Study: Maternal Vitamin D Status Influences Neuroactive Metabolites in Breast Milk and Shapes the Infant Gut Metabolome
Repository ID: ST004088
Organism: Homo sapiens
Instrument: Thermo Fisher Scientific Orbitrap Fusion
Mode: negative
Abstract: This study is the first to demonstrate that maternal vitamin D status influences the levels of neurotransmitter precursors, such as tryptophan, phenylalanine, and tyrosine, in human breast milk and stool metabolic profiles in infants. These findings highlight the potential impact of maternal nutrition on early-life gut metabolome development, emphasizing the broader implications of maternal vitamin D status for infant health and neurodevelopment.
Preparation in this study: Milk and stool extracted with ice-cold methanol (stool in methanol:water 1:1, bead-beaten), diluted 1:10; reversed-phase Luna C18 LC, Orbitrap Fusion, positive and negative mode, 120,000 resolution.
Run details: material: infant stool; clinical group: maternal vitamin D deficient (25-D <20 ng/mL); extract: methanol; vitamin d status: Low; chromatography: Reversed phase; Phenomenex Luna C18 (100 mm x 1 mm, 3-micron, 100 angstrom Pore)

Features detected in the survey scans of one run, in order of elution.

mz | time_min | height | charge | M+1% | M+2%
121.029 | 5.98 | 4.5e4 | 1 | 11 | -
500.784 | 6.00 | 2.1e4 | - | - | -
117.929 | 6.03 | 8.1e4 | - | - | -
112.986 | 6.03 | 4.5e4 | - | - | -
121.029 | 6.03 | 4.5e4 | - | - | -
202.071 | 6.03 | 1.7e4 | - | - | -
129.056 | 6.04 | 9.2e4 | - | - | -
117.019 | 6.04 | 8.9e4 | - | - | -
146.939 | 6.04 | 7.3e4 | 1 | 5 | -
145.931 | 6.05 | 1.2e5 | - | - | -
202.071 | 6.06 | 1.9e4 | - | - | -
103.040 | 6.08 | 2.0e4 | - | - | -
144.067 | 6.10 | 6.4e4 | - | - | -
145.051 | 6.10 | 4.1e4 | 1 | 12 | -
231.895 | 6.11 | 3.0e4 | 1 | 9 | -
121.029 | 6.15 | 4.5e4 | - | - | -
309.856 | 6.17 | 3.5e4 | - | - | -
202.072 | 6.18 | 1.8e4 | - | - | -
145.051 | 6.20 | 3.7e4 | - | - | -
378.778 | 6.23 | 2.2e4 | - | - | -
112.986 | 6.24 | 4.5e4 | - | - | -
144.923 | 6.25 | 2.9e4 | - | - | -
102.949 | 6.25 | 1.6e4 | - | - | -
122.025 | 6.25 | 1.6e4 | - | - | -
121.029 | 6.26 | 4.5e4 | - | - | -
145.051 | 6.26 | 3.7e4 | - | - | -
171.910 | 6.26 | 1.9e4 | - | - | -
123.946 | 6.27 | 2.1e4 | - | - | -
175.025 | 6.29 | 2.3e4 | - | - | -
121.029 | 6.31 | 4.2e4 | - | - | -
103.040 | 6.34 | 2.2e4 | - | - | -
157.051 | 6.34 | 2.2e4 | - | - | -
202.072 | 6.34 | 1.8e4 | - | - | -
145.051 | 6.35 | 4.2e4 | - | - | -
117.019 | 6.38 | 7.6e4 | - | - | -
114.934 | 6.38 | 3.1e4 | - | - | -
143.035 | 6.38 | 1.9e4 | - | - | -
144.067 | 6.41 | 6.8e4 | - | - | -
146.939 | 6.41 | 6.5e4 | - | - | -
121.029 | 6.42 | 5.0e4 | - | - | -
123.946 | 6.42 | 2.1e4 | - | - | -
145.931 | 6.44 | 1.2e5 | - | - | -
202.072 | 6.44 | 2.4e4 | - | - | -
202.084 | 6.45 | 1.6e4 | - | - | -
207.931 | 6.46 | 1.1e5 | - | - | -
129.056 | 6.46 | 9.5e4 | - | - | -
144.067 | 6.46 | 6.2e4 | - | - | -
112.986 | 6.46 | 4.4e4 | - | - | -
145.051 | 6.46 | 3.9e4 | - | - | -
146.939 | 6.47 | 7.5e4 | 1 | 4 | -
115.040 | 6.49 | 2.8e4 | - | - | -
144.067 | 6.51 | 6.2e4 | - | - | -
145.051 | 6.51 | 4.1e4 | - | - | -
114.934 | 6.52 | 3.2e4 | - | - | -
144.067 | 6.54 | 6.2e4 | - | - | -
121.029 | 6.54 | 4.7e4 | - | - | -
207.931 | 6.55 | 1.2e5 | - | - | -
117.056 | 6.57 | 1.9e4 | - | - | -
207.931 | 6.59 | 1.1e5 | - | - | -
145.051 | 6.60 | 3.8e4 | - | - | -
202.086 | 6.62 | 1.6e4 | - | - | -
145.051 | 6.64 | 3.6e4 | - | - | -
144.067 | 6.65 | 5.5e4 | - | - | -
146.923 | 6.67 | 1.5e4 | - | - | -
338.859 | 6.67 | 1.5e4 | - | - | -
121.029 | 6.70 | 4.6e4 | - | - | -
129.056 | 6.71 | 9.6e4 | - | - | -
145.051 | 6.72 | 3.9e4 | - | - | -
114.934 | 6.73 | 2.8e4 | - | - | -
118.927 | 6.73 | 1.9e4 | - | - | -
117.929 | 6.73 | 6.7e4 | - | - | -
121.029 | 6.76 | 4.6e4 | - | - | -
123.946 | 6.76 | 2.0e4 | - | - | -
292.104 | 6.77 | 2.0e4 | - | - | -
202.084 | 6.77 | 1.9e4 | - | - | -
469.781 | 6.78 | 2.8e4 | 1 | 11 | -
202.071 | 6.78 | 1.6e4 | - | - | -
144.067 | 6.79 | 6.1e4 | - | - | -
112.986 | 6.79 | 4.5e4 | - | - | -
207.931 | 6.80 | 1.2e5 | - | - | -
146.923 | 6.80 | 1.6e4 | - | - | -
103.040 | 6.81 | 1.9e4 | - | - | -
121.029 | 6.81 | 4.8e4 | - | - | -
180.989 | 6.84 | 1.8e4 | - | - | -
114.934 | 6.85 | 2.3e4 | - | - | -
202.071 | 6.85 | 1.9e4 | - | - | -
129.056 | 6.87 | 9.8e4 | - | - | -
144.067 | 6.87 | 6.3e4 | - | - | -
112.986 | 6.88 | 4.7e4 | - | - | -
202.084 | 6.88 | 1.6e4 | - | - | -
145.931 | 6.90 | 1.1e5 | - | - | -
146.939 | 6.90 | 7.3e4 | 1 | 3 | -
100.004 | 6.90 | 1.6e4 | - | - | -
144.067 | 6.93 | 6.5e4 | - | - | -
115.040 | 6.95 | 2.8e4 | - | - | -
145.931 | 6.96 | 1.1e5 | - | - | -
117.929 | 6.96 | 6.4e4 | - | - | -
121.029 | 6.98 | 4.5e4 | - | - | -
145.051 | 7.02 | 4.0e4 | - | - | -
159.066 | 7.02 | 2.1e4 | - | - | -
